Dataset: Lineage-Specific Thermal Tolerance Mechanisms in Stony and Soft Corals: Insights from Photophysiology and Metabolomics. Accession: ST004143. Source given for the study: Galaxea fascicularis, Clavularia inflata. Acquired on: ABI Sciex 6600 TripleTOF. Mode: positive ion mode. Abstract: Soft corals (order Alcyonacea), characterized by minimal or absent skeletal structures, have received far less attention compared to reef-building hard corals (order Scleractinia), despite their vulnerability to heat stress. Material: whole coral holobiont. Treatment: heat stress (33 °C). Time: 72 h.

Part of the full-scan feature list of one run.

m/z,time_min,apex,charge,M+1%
394.259,1.22,2.8e6,-,-
187.080,1.22,2.0e6,-,-
858.586,1.22,1.2e6,-,-
97.029,1.22,1.2e6,-,-
288.290,1.22,1.1e6,-,-
396.217,1.22,8.6e5,-,-
122.071,1.23,7.6e6,-,-
346.331,1.23,6.6e6,1,25
205.090,1.23,6.1e6,1,14
96.044,1.23,5.1e6,-,-
161.082,1.23,3.6e6,-,-
164.093,1.23,3.1e6,-,-
177.113,1.23,2.8e6,-,-
390.358,1.23,1.3e6,-,-
263.237,1.23,1.1e6,-,-
153.102,1.23,8.8e5,-,-
584.413,1.24,3.1e6,-,-
126.091,1.24,1.9e6,-,-
563.435,1.24,1.3e6,-,-
212.118,1.24,1.0e6,-,-
192.124,1.24,9.1e5,-,-
239.149,1.25,1.3e6,-,-
106.065,1.25,9.5e5,-,-
331.284,1.25,8.5e5,-,-
168.113,1.25,8.2e5,-,-
508.327,1.26,1.6e6,-,-
190.097,1.26,1.2e6,-,-
359.258,1.26,9.6e5,-,-
191.093,1.26,9.1e5,-,-
256.263,1.27,6.6e6,1,17
784.616,1.27,5.8e6,1,26
313.274,1.27,5.5e6,1,22
139.087,1.27,2.4e6,-,-
586.371,1.27,2.1e6,-,-
759.600,1.27,1.4e6,-,-
98.079,1.27,1.3e6,-,-
175.112,1.27,1.1e6,-,-
157.101,1.27,8.5e5,-,-
400.415,1.28,8.6e6,1,28
760.609,1.28,2.9e6,1,47
